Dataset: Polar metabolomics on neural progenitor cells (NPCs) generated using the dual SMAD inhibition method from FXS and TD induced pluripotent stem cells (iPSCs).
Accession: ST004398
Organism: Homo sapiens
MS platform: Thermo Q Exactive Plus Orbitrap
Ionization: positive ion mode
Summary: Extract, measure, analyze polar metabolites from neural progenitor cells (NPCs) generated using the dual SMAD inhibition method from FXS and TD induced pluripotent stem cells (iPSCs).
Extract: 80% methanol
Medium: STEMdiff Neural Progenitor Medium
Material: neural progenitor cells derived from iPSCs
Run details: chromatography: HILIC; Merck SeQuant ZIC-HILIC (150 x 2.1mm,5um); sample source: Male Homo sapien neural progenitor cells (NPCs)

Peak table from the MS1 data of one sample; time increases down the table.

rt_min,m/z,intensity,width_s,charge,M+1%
8.55,252.107,4.3e5,10,-,-
8.55,302.134,3.5e5,10,-,-
8.55,122.081,2.5e5,20,-,-
8.55,194.084,1.8e5,18,-,-
8.55,568.184,1.7e5,11,-,-
8.55,259.190,1.2e5,11,-,-
8.57,118.074,6.5e5,11,-,-
8.57,333.177,5.0e5,6,-,-
8.57,118.049,4.0e5,13,-,-
8.57,266.123,3.3e5,8,-,-
8.57,146.081,2.7e5,25,-,-
8.57,227.114,2.7e5,10,-,-
8.57,477.113,2.2e5,7,-,-
8.57,391.193,2.0e5,10,-,-
8.57,178.107,1.1e5,11,-,-
8.60,131.034,5.4e5,11,-,-
8.60,317.082,3.7e5,6,-,-
8.60,117.440,2.7e5,6,-,-
8.60,384.114,2.4e5,8,-,-
8.60,85.042,1.4e5,7,-,-
8.62,73.040,6.6e5,11,-,-
8.62,470.143,4.8e5,11,-,-
8.62,80.050,4.0e5,11,-,-
8.62,356.159,3.6e5,6,-,-
8.64,85.029,5.9e5,11,-,-
8.67,263.049,4.4e5,35,-,-
8.67,250.093,3.7e5,21,-,-
8.69,263.054,5.9e5,32,-,-
8.69,198.053,5.5e5,13,-,-
8.69,184.681,4.0e5,17,-,-
8.69,126.055,2.6e5,11,-,-
8.71,381.103,6.0e5,11,-,-
8.71,401.139,5.8e5,11,-,-
8.71,264.047,4.2e5,34,-,-
8.74,166.026,4.9e5,13,-,-
8.74,140.011,4.3e5,20,-,-
8.74,183.467,2.7e5,13,-,-
8.74,166.063,2.3e5,10,-,-
8.76,469.656,6.8e5,7,-,-
8.76,207.059,5.0e5,17,-,-
8.76,91.784,2.9e5,11,-,-
8.76,592.160,2.8e5,8,-,-
8.76,443.134,2.6e5,14,-,-
8.76,80.973,1.9e5,13,-,-
8.78,98.060,3.4e5,8,-,-
8.78,379.238,3.1e5,290,-,-
8.78,583.212,2.8e5,8,-,-
8.78,449.087,2.6e5,10,-,-
8.78,390.102,2.4e5,10,-,-
8.81,378.625,3.0e5,10,-,-
8.81,140.082,2.3e5,13,-,-
8.83,116.034,4.7e5,10,-,-
8.83,284.032,3.6e5,23,-,-
8.83,74.024,3.2e5,11,-,-
8.83,100.040,2.9e5,7,-,-
8.86,297.588,3.5e5,10,-,-
8.86,265.079,2.5e5,17,-,-
8.86,339.080,2.0e5,7,-,-
8.88,173.021,6.3e5,10,-,-
8.88,244.165,2.7e5,11,-,-
8.88,302.063,2.1e5,8,-,-
8.88,264.054,1.4e5,24,-,-
8.90,378.068,4.0e5,8,-,-
8.90,312.094,3.6e5,6,-,-
8.90,284.052,2.0e5,11,-,-
8.90,133.061,1.5e5,31,-,-
8.93,336.140,5.5e5,10,-,-
8.93,611.102,4.2e5,7,-,-
8.93,358.122,3.5e5,7,-,-
8.93,290.170,2.5e5,6,-,-
8.93,246.156,2.2e5,11,-,-
8.93,235.092,2.2e5,11,-,-
8.93,228.037,1.7e5,7,-,-
8.93,276.166,1.3e5,7,-,-
8.93,82.014,1.3e5,30,-,-
8.93,218.149,1.3e5,7,-,-
8.93,398.232,1.0e5,34,-,-
8.93,156.080,1.0e5,11,-,-
8.95,417.090,3.7e5,9,-,-
8.95,450.018,3.2e5,7,-,-
8.95,492.125,1.7e5,9,-,-
8.95,124.041,1.6e5,30,-,-
8.95,260.073,1.5e5,10,-,-
8.95,234.077,1.4e5,6,-,-
8.95,285.119,1.3e5,10,-,-
8.95,70.066,9.4e4,20,-,-
8.95,118.068,8.1e4,9,-,-
8.95,136.112,7.3e4,9,-,-
8.97,340.027,3.8e5,23,-,-
8.97,292.102,3.5e5,9,-,-
8.97,238.092,2.6e5,10,-,-
8.97,185.295,2.2e5,16,-,-
8.97,134.081,1.1e5,11,-,-
8.97,328.124,8.9e4,9,-,-
8.97,184.028,7.8e4,11,-,-
9.00,239.106,3.0e5,34,-,-
9.00,455.075,2.3e5,10,-,-
9.00,306.075,1.5e5,10,-,-
9.00,94.045,1.1e5,34,-,-
9.00,131.082,9.3e4,17,-,-
9.00,312.002,6.8e4,14,-,-
9.00,158.117,5.5e4,7,-,-
9.02,639.072,3.6e5,10,-,-
9.02,101.108,2.8e5,9,-,-
9.02,308.064,2.2e5,10,-,-
9.02,428.178,1.8e5,11,-,-
9.02,120.081,1.5e5,17,-,-
9.02,249.999,1.3e5,13,-,-
9.02,329.096,7.8e4,7,-,-
9.04,234.025,6.9e5,14,-,-
9.04,112.051,4.1e5,20,-,-
9.04,431.072,3.3e5,10,-,-
9.04,508.170,2.6e5,17,-,-
9.04,606.144,1.8e5,6,-,-
9.04,166.064,1.1e5,28,-,-
9.04,110.027,1.1e5,9,-,-
9.04,269.099,1.0e5,144,-,-
9.04,309.129,8.9e4,17,-,-
9.04,760.583,8.8e4,11,-,-
9.07,445.060,5.6e5,10,-,-
9.07,634.114,5.3e5,9,-,-
9.07,73.077,3.1e5,10,-,-
9.07,483.045,2.9e5,9,-,-
9.07,325.043,2.8e5,11,-,-
9.07,325.101,2.2e5,7,-,-
9.07,195.016,2.1e5,9,-,-
9.07,405.068,2.0e5,7,-,-
9.07,791.154,1.8e5,14,-,-
9.07,656.095,1.4e5,6,-,-
9.07,202.107,1.2e5,14,-,-
9.07,343.112,1.0e5,9,-,-
9.07,123.979,9.8e4,7,-,-
9.07,456.148,9.6e4,7,-,-
9.07,94.066,8.9e4,27,-,-
9.07,199.176,6.6e4,28,-,-
9.09,616.045,6.2e5,10,1,18
9.09,213.040,5.4e5,10,-,-
9.09,96.045,4.3e5,14,-,-
9.09,519.127,3.7e5,11,1,21
9.09,172.072,2.4e5,16,-,-
9.09,841.105,2.3e5,11,-,-
9.09,275.038,1.6e5,11,-,-
9.09,136.048,1.5e5,16,-,-
9.09,214.099,1.1e5,85,-,-
9.09,164.082,6.5e4,14,-,-
9.09,140.071,5.9e4,11,-,-
9.12,168.066,4.6e5,11,-,-
9.12,415.122,2.6e5,9,-,-
9.12,625.115,2.4e5,11,-,-
9.12,100.022,2.3e5,11,-,-
9.12,267.173,1.4e5,14,-,-
9.12,97.029,1.3e5,14,-,-
9.12,183.991,1.1e5,9,-,-
9.12,127.039,9.7e4,13,-,-
9.12,408.272,8.4e4,149,-,-
9.12,516.426,7.9e4,16,-,-
9.12,109.029,7.5e4,9,-,-
9.12,415.136,6.1e4,6,-,-
9.14,126.055,3.8e5,18,-,-
9.14,190.107,2.2e5,161,-,-
9.14,239.031,1.6e5,11,-,-
9.14,237.996,1.2e5,16,-,-
9.14,426.991,1.1e5,11,-,-
9.14,274.092,1.1e5,7,-,-
9.14,340.123,9.7e4,13,-,-
9.14,148.097,8.6e4,105,-,-
9.14,404.022,8.0e4,7,-,-
9.14,300.084,6.7e4,9,-,-
9.16,324.059,6.2e5,10,1,16
9.16,260.053,4.6e5,10,-,-
9.16,615.154,3.8e5,9,1,25
9.16,304.114,1.8e5,14,-,-
9.16,388.181,1.7e5,14,-,-
9.16,653.146,1.6e5,16,-,-
9.16,498.219,1.2e5,11,-,-
9.16,397.145,9.8e4,10,-,-
9.19,262.103,3.1e5,31,-,-
9.19,652.052,1.8e5,9,-,-
9.19,646.044,1.3e5,13,-,-
9.19,360.150,8.9e4,7,-,-
9.19,273.119,8.7e4,17,-,-
9.19,170.129,7.3e4,14,-,-
9.21,276.119,5.0e5,18,-,-
9.21,141.051,1.6e5,34,-,-
9.21,211.084,1.4e5,14,-,-
9.21,214.969,1.4e5,9,-,-
9.21,450.018,7.9e4,6,-,-
9.21,152.071,7.0e4,11,-,-
9.21,282.035,6.9e4,9,-,-
9.21,143.040,6.6e4,21,-,-
9.21,150.103,6.1e4,21,-,-
9.21,376.053,5.7e4,6,-,-
9.23,164.067,5.8e5,50,-,-
9.23,304.100,1.2e5,11,-,-
9.23,561.197,1.1e5,13,-,-
9.23,128.954,8.9e4,7,-,-
9.23,326.096,7.6e4,10,-,-
9.23,270.315,6.4e4,24,-,-
9.23,155.118,5.9e4,26,-,-
9.23,182.118,5.3e4,9,-,-
9.26,191.066,4.7e5,16,-,-
9.26,275.171,2.2e5,7,-,-
9.26,365.105,1.9e5,11,-,-
9.26,253.008,1.1e5,7,-,-
9.26,568.185,8.7e4,10,-,-
9.26,414.160,8.0e4,9,-,-
9.26,279.686,8.0e4,16,-,-
9.26,318.129,7.0e4,21,-,-
9.26,546.028,6.9e4,6,-,-
9.26,103.087,6.4e4,61,-,-
9.26,156.083,5.9e4,10,-,-
9.26,124.112,5.8e4,21,-,-
9.26,175.119,5.6e4,7,-,-
9.28,185.990,3.7e5,9,-,-
9.28,204.134,3.1e5,10,-,-
9.28,262.151,3.0e5,7,-,-
9.28,347.074,2.2e5,7,-,-
9.28,436.143,1.7e5,7,-,-
9.28,205.082,1.6e5,24,-,-
9.28,241.986,1.6e5,7,-,-
9.28,749.108,1.3e5,7,-,-
9.28,385.059,9.7e4,6,-,-
9.28,312.178,8.6e4,6,-,-
9.28,93.045,7.4e4,13,-,-
9.28,203.223,7.3e4,6,-,-
9.28,201.964,6.0e4,7,-,-
9.28,569.056,5.9e4,7,-,-
9.28,124.044,5.7e4,11,-,-
9.31,146.165,7.0e5,9,-,-
9.31,89.108,2.4e5,11,-,-
9.31,234.077,2.1e5,11,-,-
9.31,364.994,2.1e5,7,-,-
9.31,205.022,1.8e5,7,-,-
9.31,179.982,1.8e5,11,-,-
9.31,246.049,1.7e5,7,-,-
9.31,349.054,1.7e5,11,-,-
9.31,303.177,1.5e5,13,-,-
9.31,446.033,1.3e5,6,-,-
9.31,129.139,1.3e5,9,-,-
9.31,289.162,1.2e5,7,-,-
9.31,218.150,1.2e5,6,-,-
9.31,157.074,1.1e5,20,-,-
9.31,250.051,9.6e4,7,-,-
9.31,284.171,8.2e4,10,-,-
9.31,490.073,7.9e4,6,-,-
9.31,448.290,6.6e4,33,-,-
9.31,133.105,5.3e4,24,-,-
9.33,343.012,6.0e5,9,-,-
9.33,220.004,5.2e5,11,-,-
9.33,325.092,4.1e5,7,-,-
9.33,232.140,3.3e5,10,-,-
9.33,466.021,3.2e5,7,-,-
9.33,187.071,3.0e5,13,-,-
9.33,327.009,2.7e5,9,-,-
9.33,205.035,2.4e5,13,-,-
9.33,353.062,2.3e5,11,-,-
9.33,347.167,1.9e5,9,-,-
9.33,488.003,1.4e5,6,-,-
9.33,587.053,1.3e5,6,-,-
9.33,402.210,9.3e4,6,-,-
9.33,468.029,9.1e4,7,-,-
9.33,261.156,6.1e4,10,-,-
9.33,112.112,6.0e4,19,-,-
9.33,182.092,5.6e4,48,-,-
9.33,142.061,5.4e4,56,-,-
9.35,446.046,3.8e5,9,-,-
9.35,469.106,3.4e5,10,-,-
9.35,565.084,3.0e5,7,-,-
9.35,120.966,2.9e5,14,-,-
9.35,544.010,1.4e5,7,-,-
9.35,353.114,1.3e5,9,-,-
9.35,402.992,1.2e5,6,-,-
9.35,309.165,1.0e5,11,-,-
9.35,257.153,7.6e4,19,-,-
9.35,251.166,6.8e4,16,-,-
9.35,492.008,6.6e4,11,-,-
9.35,297.242,5.4e4,9,-,-
9.38,589.029,2.5e5,7,-,-
9.38,444.960,1.2e5,7,-,-
9.40,422.978,4.2e5,7,-,-
9.40,299.970,3.6e5,7,-,-
9.40,532.187,3.1e5,11,-,-
9.40,567.969,1.9e5,6,-,-
9.40,687.006,1.5e5,6,-,-
9.40,500.968,1.0e5,6,-,-
9.40,377.229,5.9e4,10,-,-
9.40,283.967,5.7e4,9,-,-
9.40,161.993,5.5e4,10,-,-
9.40,164.082,5.5e4,10,-,-
9.42,545.987,4.2e5,7,-,-
9.42,401.918,1.2e5,9,-,-
9.42,400.976,9.5e4,9,-,-
9.42,329.661,6.8e4,7,-,-
9.45,379.936,4.9e5,11,-,-
9.45,524.926,2.5e5,9,-,-
9.45,304.079,1.8e5,10,-,-
9.45,457.926,1.4e5,11,-,-
9.45,642.878,1.0e5,7,-,-
9.45,308.072,7.4e4,16,-,-
9.45,278.098,6.6e4,14,-,-
9.45,142.031,6.5e4,14,-,-
9.45,100.022,5.9e4,7,-,-
9.45,167.082,5.6e4,27,-,-
9.47,138.055,4.8e5,14,-,-
9.47,481.884,4.2e5,13,-,-
9.47,599.836,2.9e5,10,-,-
9.47,519.869,1.9e5,10,-,-
9.47,107.061,1.7e5,10,-,-
9.47,300.983,1.4e5,14,-,-
9.47,155.154,1.4e5,11,-,-
9.47,233.059,9.6e4,38,-,-
9.47,402.056,7.8e4,9,-,-
9.47,118.069,7.7e4,23,-,-
9.47,621.817,7.0e4,9,-,-
9.47,308.109,6.2e4,11,-,-
9.47,226.123,5.9e4,21,-,-
9.47,87.100,5.6e4,11,-,-
9.47,211.096,5.5e4,16,-,-
9.47,164.093,5.4e4,11,-,-
9.49,433.887,3.8e5,13,-,-
9.49,221.077,3.0e5,11,-,-
9.49,357.934,3.0e5,26,-,-
9.49,235.092,2.9e5,16,-,-
9.49,268.610,8.3e4,7,-,-
9.49,194.154,7.1e4,11,-,-
9.49,169.086,4.9e4,14,-,-
9.52,178.071,5.3e5,23,-,-
9.52,263.123,3.0e5,11,-,-
9.52,217.082,2.3e5,13,-,-
9.52,140.011,2.1e5,10,-,-
9.52,476.827,1.8e5,14,-,-
9.52,146.980,1.4e5,30,-,-
9.52,653.786,9.2e4,7,-,-
9.52,636.759,9.0e4,7,-,-
9.52,373.911,8.0e4,18,-,-
9.52,240.053,7.6e4,14,-,-
9.52,395.877,7.5e4,7,-,-
9.52,400.900,6.2e4,7,-,-
9.52,503.866,5.9e4,11,-,-
9.52,267.159,5.7e4,26,-,-
9.52,160.060,5.4e4,14,-,-
9.52,205.004,5.4e4,13,-,-
9.52,701.783,5.3e4,7,-,-
9.54,414.884,3.3e5,24,-,-
9.54,144.982,2.8e5,28,-,-
9.54,248.087,2.7e5,11,-,-
9.54,243.026,2.2e5,18,-,-
9.54,556.793,2.0e5,10,-,-
9.54,311.164,1.7e5,33,-,-
9.54,654.769,1.4e5,10,-,-
9.54,658.741,1.3e5,10,-,-
9.54,288.084,1.3e5,7,-,-
9.54,311.090,1.3e5,20,-,-
9.54,573.820,1.3e5,13,-,-
9.54,460.824,1.3e5,17,-,-
9.54,353.920,1.2e5,16,-,-
9.54,268.048,1.2e5,9,-,-
9.54,324.129,1.2e5,9,-,-
9.54,578.775,1.1e5,18,-,-
9.54,476.093,1.1e5,9,-,-
9.54,454.816,9.7e4,11,-,-
9.54,305.109,9.6e4,9,-,-
9.54,145.050,8.1e4,7,-,-
9.54,239.069,7.3e4,13,-,-
9.54,309.129,6.8e4,10,-,-
9.54,260.053,6.6e4,10,-,-
9.54,319.161,6.6e4,7,-,-
9.54,174.149,4.2e4,9,-,-
9.54,188.092,4.0e4,9,-,-
9.57,357.055,1.9e5,10,-,-
9.57,283.019,1.4e5,13,-,-
9.57,380.131,1.1e5,10,-,-
9.57,278.211,4.8e4,24,-,-
9.59,209.059,4.9e5,17,-,-
9.59,106.050,3.0e5,18,-,-
9.59,461.919,1.6e5,14,-,-
9.59,109.029,1.4e5,10,-,-
9.59,256.048,1.3e5,11,-,-
9.59,184.049,9.6e4,23,-,-
9.59,482.996,7.5e4,9,-,-
9.59,244.093,6.9e4,10,-,-
9.59,493.854,5.4e4,7,-,-
9.59,191.093,4.7e4,17,-,-
9.59,174.076,4.2e4,9,-,-
9.61,290.146,2.7e5,11,-,-
9.61,396.861,1.5e5,20,-,-
9.61,498.809,8.0e4,17,-,-
9.61,238.180,7.1e4,66,-,-
9.61,430.861,6.5e4,21,-,-
9.61,272.053,6.3e4,10,-,-
9.61,127.050,6.1e4,18,-,-
9.61,219.098,5.6e4,18,-,-
9.61,136.112,5.4e4,7,-,-
9.64,638.928,2.5e5,9,-,-
9.64,184.067,2.0e5,11,-,-
9.64,179.049,1.5e5,30,-,-
9.64,660.910,9.2e4,11,-,-
9.64,456.840,9.0e4,20,-,-
9.64,500.023,6.7e4,10,-,-
9.64,251.070,6.2e4,33,-,-
